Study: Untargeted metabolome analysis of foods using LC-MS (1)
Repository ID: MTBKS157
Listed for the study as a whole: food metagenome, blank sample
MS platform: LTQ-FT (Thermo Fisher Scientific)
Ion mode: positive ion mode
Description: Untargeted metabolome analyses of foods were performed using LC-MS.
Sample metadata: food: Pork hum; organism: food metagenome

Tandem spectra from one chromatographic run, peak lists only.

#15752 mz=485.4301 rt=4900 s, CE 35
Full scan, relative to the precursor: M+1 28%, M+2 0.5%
Ion at 310.1064, int. 51
Ion at 409.3062, int. 288
Ion at 410.3412, int. 132
Ion at 426.4442, int. 98
Ion at 427.4211, int. 999
Ion at 428.3926, int. 639

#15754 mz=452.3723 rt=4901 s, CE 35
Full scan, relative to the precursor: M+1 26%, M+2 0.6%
Ion at 147.0249, int. 539
Ion at 153.1631, int. 353
Ion at 161.0186, int. 594
Ion at 175.0855, int. 375
Ion at 177.1085, int. 732
Ion at 203.1632, int. 557
Ion at 205.0992, int. 264
Ion at 211.1455, int. 252
Ion at 227.0852, int. 457
Ion at 241.1807, int. 442
Ion at 255.2808, int. 311
Ion at 281.3288, int. 999
Ion at 311.2451, int. 298
Ion at 337.4146, int. 281

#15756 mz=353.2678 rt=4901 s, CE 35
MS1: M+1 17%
Ion at 163.1137, int. 47
Ion at 243.1726, int. 88
Ion at 244.2099, int. 229
Ion at 261.3104, int. 440
Ion at 262.2385, int. 999
Ion at 264.2924, int. 137
Ion at 313.2626, int. 141
Ion at 331.2375, int. 45
Ion at 336.2881, int. 411

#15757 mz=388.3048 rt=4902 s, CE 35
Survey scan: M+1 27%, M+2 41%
Ion at 208.9955, int. 187
Ion at 256.1694, int. 68
Ion at 279.2507, int. 78
Ion at 288.2178, int. 102
Ion at 293.2494, int. 191
Ion at 296.2639, int. 63
Ion at 299.2949, int. 140
Ion at 312.8823, int. 87
Ion at 325.1735, int. 101
Ion at 338.4028, int. 235
Ion at 353.3647, int. 101
Ion at 370.4075, int. 999
Ion at 371.2445, int. 586
Ion at 378.8825, int. 82

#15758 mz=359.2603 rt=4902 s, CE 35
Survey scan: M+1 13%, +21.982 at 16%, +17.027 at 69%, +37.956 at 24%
Ion at 251.2663, int. 209
Ion at 341.3218, int. 999

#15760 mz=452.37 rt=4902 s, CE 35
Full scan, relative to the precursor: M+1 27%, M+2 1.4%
Ion at 147.1018, int. 367
Ion at 161.1622, int. 369
Ion at 175.1737, int. 426
Ion at 179.2064, int. 309
Ion at 181.0769, int. 351
Ion at 189.2204, int. 392
Ion at 217.0859, int. 280
Ion at 231.1509, int. 284
Ion at 241.0982, int. 248
Ion at 253.1107, int. 276
Ion at 255.1630, int. 607
Ion at 273.2942, int. 905
Ion at 291.3203, int. 999
Ion at 297.3123, int. 385

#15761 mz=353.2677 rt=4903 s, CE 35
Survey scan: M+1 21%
Ion at 243.1859, int. 65
Ion at 244.2657, int. 323
Ion at 245.3076, int. 41
Ion at 261.3126, int. 319
Ion at 262.2111, int. 999
Ion at 313.2191, int. 108
Ion at 335.6752, int. 94
Ion at 336.4130, int. 315
Ion at 337.1657, int. 80

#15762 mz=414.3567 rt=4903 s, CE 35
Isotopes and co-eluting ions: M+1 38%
Ion at 253.0935, int. 234
Ion at 254.1791, int. 275
Ion at 313.3439, int. 45
Ion at 355.3632, int. 999
Ion at 356.4191, int. 726
Ion at 379.3656, int. 58
Ion at 397.3215, int. 253

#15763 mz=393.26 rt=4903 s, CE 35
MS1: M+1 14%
Ion at 152.9775, int. 133
Ion at 158.9292, int. 54
Ion at 184.0446, int. 197
Ion at 229.2494, int. 71
Ion at 290.8732, int. 250
Ion at 292.8692, int. 107
Ion at 366.1044, int. 148
Ion at 375.1785, int. 999
Ion at 376.0198, int. 524

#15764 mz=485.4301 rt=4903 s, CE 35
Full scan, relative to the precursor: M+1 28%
Ion at 409.4246, int. 211
Ion at 410.4145, int. 164
Ion at 427.4131, int. 999

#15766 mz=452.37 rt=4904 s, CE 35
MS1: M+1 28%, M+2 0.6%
Ion at 144.0884, int. 208
Ion at 151.1792, int. 225
Ion at 161.1562, int. 247
Ion at 175.1741, int. 525
Ion at 179.1521, int. 312
Ion at 189.0132, int. 363
Ion at 194.9851, int. 181
Ion at 203.2341, int. 277
Ion at 217.2714, int. 317
Ion at 226.8901, int. 249
Ion at 273.2101, int. 851
Ion at 291.3429, int. 999
Ion at 311.0948, int. 217
Ion at 323.3846, int. 245

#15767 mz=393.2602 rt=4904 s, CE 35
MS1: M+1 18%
Ion at 149.0321, int. 196
Ion at 171.2175, int. 44
Ion at 184.0760, int. 297
Ion at 253.0895, int. 148
Ion at 293.3173, int. 107
Ion at 300.1033, int. 63
Ion at 319.2826, int. 369
Ion at 340.2719, int. 107
Ion at 343.0226, int. 71
Ion at 347.3481, int. 197
Ion at 359.9807, int. 99
Ion at 366.8437, int. 68
Ion at 375.3980, int. 999

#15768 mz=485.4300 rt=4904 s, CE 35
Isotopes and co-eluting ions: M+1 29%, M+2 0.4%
Ion at 408.3797, int. 56
Ion at 409.4350, int. 266
Ion at 410.4996, int. 138
Ion at 427.4377, int. 999
Ion at 428.4869, int. 496
Ion at 469.0765, int. 81

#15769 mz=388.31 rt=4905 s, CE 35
Ion at 174.9636, int. 106
Ion at 211.1682, int. 93
Ion at 241.9778, int. 111
Ion at 288.2577, int. 112
Ion at 295.2342, int. 145
Ion at 298.9544, int. 147
Ion at 321.7683, int. 134
Ion at 342.3427, int. 144
Ion at 350.3973, int. 95
Ion at 352.2630, int. 999
Ion at 353.3390, int. 165
Ion at 356.8620, int. 243
Ion at 371.3280, int. 588
Ion at 378.9361, int. 142

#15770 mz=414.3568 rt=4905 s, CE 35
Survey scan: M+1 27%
Ion at 220.8902, int. 64
Ion at 253.2252, int. 350
Ion at 254.1100, int. 161
Ion at 271.2180, int. 51
Ion at 293.2716, int. 41
Ion at 294.2492, int. 156
Ion at 325.1311, int. 72
Ion at 355.2778, int. 775
Ion at 356.2982, int. 999
Ion at 370.1297, int. 72
Ion at 379.1750, int. 65
Ion at 397.3940, int. 60

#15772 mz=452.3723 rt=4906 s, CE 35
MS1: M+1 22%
Ion at 161.1841, int. 379
Ion at 175.0575, int. 449
Ion at 178.9819, int. 438
Ion at 203.1542, int. 560
Ion at 217.0150, int. 317
Ion at 221.1873, int. 356
Ion at 241.0751, int. 406
Ion at 273.1878, int. 999
Ion at 274.3223, int. 310
Ion at 281.0127, int. 364
Ion at 283.1444, int. 534
Ion at 291.2977, int. 710
Ion at 295.2672, int. 346
Ion at 297.2159, int. 444

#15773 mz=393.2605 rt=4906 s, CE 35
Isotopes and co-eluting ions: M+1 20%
Ion at 184.1030, int. 213
Ion at 253.1650, int. 433
Ion at 271.2038, int. 225
Ion at 293.3098, int. 132
Ion at 305.2706, int. 67
Ion at 335.3136, int. 212
Ion at 350.2937, int. 262
Ion at 375.3682, int. 999

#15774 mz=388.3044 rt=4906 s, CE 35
Ion at 183.9870, int. 90
Ion at 239.2918, int. 87
Ion at 287.7929, int. 188
Ion at 293.2347, int. 139
Ion at 322.9561, int. 148
Ion at 324.8204, int. 165
Ion at 326.3542, int. 144
Ion at 339.3116, int. 108
Ion at 351.7093, int. 103
Ion at 353.1249, int. 365
Ion at 357.1013, int. 207
Ion at 370.4257, int. 999
Ion at 371.3985, int. 415
Ion at 379.0896, int. 207

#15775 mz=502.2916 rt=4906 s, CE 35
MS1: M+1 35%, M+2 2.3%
Ion at 362.3649, int. 443
Ion at 399.4336, int. 40
Ion at 442.1776, int. 45
Ion at 468.5429, int. 75
Ion at 485.3026, int. 999

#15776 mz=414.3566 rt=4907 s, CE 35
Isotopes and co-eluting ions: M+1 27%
Ion at 151.1976, int. 112
Ion at 196.1224, int. 59
Ion at 209.0433, int. 83
Ion at 252.9064, int. 57
Ion at 257.0044, int. 95
Ion at 301.0449, int. 95
Ion at 323.2056, int. 47
Ion at 337.2499, int. 90
Ion at 355.2618, int. 85
Ion at 356.3391, int. 999
Ion at 374.2205, int. 58
Ion at 378.7461, int. 100
Ion at 397.3623, int. 476
Ion at 398.3407, int. 139

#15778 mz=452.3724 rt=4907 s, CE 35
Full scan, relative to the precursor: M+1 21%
Ion at 175.0697, int. 999
Ion at 221.2187, int. 367
Ion at 226.8393, int. 264
Ion at 235.2689, int. 267
Ion at 269.2573, int. 416
Ion at 274.2575, int. 489
Ion at 281.2952, int. 554
Ion at 283.2169, int. 598
Ion at 297.1428, int. 437
Ion at 298.2519, int. 262
Ion at 323.1810, int. 442
Ion at 336.8138, int. 477
Ion at 435.0152, int. 346
Ion at 435.7327, int. 346

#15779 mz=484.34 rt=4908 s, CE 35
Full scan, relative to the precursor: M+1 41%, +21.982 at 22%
Ion at 157.9773, int. 238
Ion at 186.0092, int. 43
Ion at 262.1618, int. 44
Ion at 275.1472, int. 40
Ion at 364.2656, int. 50
Ion at 371.0984, int. 69
Ion at 423.0228, int. 125
Ion at 424.4159, int. 63
Ion at 426.4904, int. 905
Ion at 441.4696, int. 95
Ion at 442.9760, int. 89
Ion at 450.7635, int. 60
Ion at 466.3189, int. 999

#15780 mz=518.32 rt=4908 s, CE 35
Ion at 184.1293, int. 207
Ion at 417.4376, int. 43
Ion at 469.0904, int. 67
Ion at 483.1161, int. 63
Ion at 489.1312, int. 46
Ion at 500.4105, int. 999
Ion at 501.2045, int. 146

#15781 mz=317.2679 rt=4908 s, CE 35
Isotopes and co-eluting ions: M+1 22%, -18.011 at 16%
Ion at 151.0587, int. 58
Ion at 162.0721, int. 134
Ion at 177.1385, int. 42
Ion at 204.1980, int. 88
Ion at 232.1140, int. 42
Ion at 247.0904, int. 56
Ion at 251.2479, int. 43
Ion at 258.1946, int. 60
Ion at 262.2014, int. 106
Ion at 269.1932, int. 66
Ion at 282.1702, int. 491
Ion at 286.9211, int. 58
Ion at 300.0881, int. 999
Ion at 301.1055, int. 211

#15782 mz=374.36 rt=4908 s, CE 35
Ion at 121.9761, int. 89
Ion at 339.2629, int. 64
Ion at 346.2476, int. 45
Ion at 356.4117, int. 999
Ion at 357.4285, int. 95

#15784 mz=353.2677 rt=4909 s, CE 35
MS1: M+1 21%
Ion at 163.0938, int. 59
Ion at 243.2442, int. 343
Ion at 261.2310, int. 999
Ion at 263.2267, int. 109
Ion at 335.3670, int. 364

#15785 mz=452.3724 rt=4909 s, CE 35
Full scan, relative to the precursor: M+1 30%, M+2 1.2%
Ion at 134.9879, int. 322
Ion at 136.9937, int. 187
Ion at 163.0849, int. 182
Ion at 175.0939, int. 457
Ion at 189.1584, int. 197
Ion at 195.1621, int. 175
Ion at 235.1717, int. 211
Ion at 255.1293, int. 462
Ion at 273.3090, int. 999
Ion at 291.1343, int. 766
Ion at 292.2437, int. 260
Ion at 297.1833, int. 420
Ion at 342.9106, int. 223
Ion at 393.2357, int. 320

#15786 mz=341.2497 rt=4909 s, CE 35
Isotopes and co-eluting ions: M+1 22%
Ion at 323.2868, int. 999

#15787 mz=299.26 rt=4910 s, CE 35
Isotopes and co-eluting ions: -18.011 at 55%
Ion at 281.1318, int. 999

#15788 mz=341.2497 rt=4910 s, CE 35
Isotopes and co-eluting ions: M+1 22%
Ion at 247.2926, int. 41
Ion at 307.2109, int. 88
Ion at 325.3740, int. 999
